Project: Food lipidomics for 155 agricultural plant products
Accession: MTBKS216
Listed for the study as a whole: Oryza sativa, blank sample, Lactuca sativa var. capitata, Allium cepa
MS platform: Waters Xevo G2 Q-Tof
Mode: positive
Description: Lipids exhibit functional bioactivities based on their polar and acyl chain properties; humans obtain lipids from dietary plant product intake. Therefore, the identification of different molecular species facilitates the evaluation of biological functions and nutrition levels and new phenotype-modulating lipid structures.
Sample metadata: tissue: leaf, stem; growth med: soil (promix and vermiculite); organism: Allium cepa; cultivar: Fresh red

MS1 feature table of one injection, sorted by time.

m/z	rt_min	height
872.642	7.90	6.9e2
886.776	7.90	4.3e2
927.776	7.90	3.1e2
959.636	7.90	2.5e2
940.789	7.93	1.3e3
688.502	7.93	8.1e2
681.690	7.93	7.8e2
1000.845	7.93	6.7e2
875.820	7.93	4.7e2
941.808	7.93	4.6e2
663.674	7.95	1.4e3
1026.864	7.95	1.1e3
925.802	7.95	1.1e3
758.556	7.95	8.5e2
952.786	7.95	7.9e2
879.742	7.95	5.6e2
903.745	7.95	3.6e2
599.502	7.95	3.4e2
111.092	7.95	2.5e2
1013.865	7.97	1.0e3
1023.885	7.97	8.5e2
897.624	7.97	6.5e2
903.714	7.97	4.9e2
896.555	7.97	4.5e2
888.686	7.97	3.4e2
688.477	7.99	4.8e2
984.804	7.99	4.8e2
860.751	7.99	3.0e2
972.796	7.99	2.8e2
673.480	7.99	2.7e2
833.746	8.00	1.0e3
1036.846	8.00	5.0e2
1023.913	8.00	4.3e2
712.498	8.00	2.6e2
783.732	8.01	1.0e3
1467.996	8.01	4.1e2
873.565	8.01	3.9e2
1026.884	8.01	3.5e2
721.724	8.02	5.7e2
862.781	8.02	5.4e2
893.524	8.02	4.2e2
691.698	8.02	4.0e2
542.565	8.02	3.7e2
1037.889	8.02	2.6e2
707.706	8.03	6.6e2
699.639	8.03	5.0e2
167.037	8.03	3.7e2
1008.849	8.03	3.3e2
928.769	8.03	2.7e2
680.687	8.04	1.2e3
861.765	8.04	6.6e2
1128.300	8.04	5.0e2
911.774	8.04	4.5e2
780.658	8.04	4.1e2
823.754	8.04	4.0e2
842.730	8.04	3.3e2
892.539	8.04	3.2e2
841.733	8.04	2.7e2
149.025	8.05	1.1e3
963.815	8.05	6.7e2
965.812	8.06	4.7e2
692.515	8.06	3.6e2
665.631	8.06	2.7e2
638.559	8.07	9.7e2
734.710	8.07	6.3e2
714.515	8.07	5.3e2
754.735	8.07	3.0e2
667.654	8.08	6.1e2
707.682	8.08	5.3e2
782.569	8.08	5.1e2
642.587	8.08	2.8e2
149.936	8.09	5.8e2
964.804	8.09	4.2e2
449.481	8.09	3.8e2
735.735	8.09	3.7e2
1464.984	8.09	2.9e2
690.504	8.10	7.1e2
630.618	8.10	6.0e2
852.740	8.10	5.1e2
381.319	8.10	4.3e2
630.586	8.10	4.2e2
273.253	8.10	4.2e2
907.524	8.10	4.0e2
871.757	8.10	4.0e2
709.661	8.10	4.0e2
171.152	8.10	2.8e2
780.545	8.10	2.7e2
177.163	8.10	2.5e2
681.685	8.11	5.9e2
111.092	8.11	4.0e2
449.462	8.11	2.9e2
663.568	8.11	1.6e3
409.383	8.11	7.2e2
1070.346	8.11	4.8e2
664.662	8.11	3.1e2
399.333	8.11	2.7e2
963.849	8.11	2.5e2
147.925	8.12	9.7e2
771.524	8.12	8.4e2
149.931	8.12	7.3e2
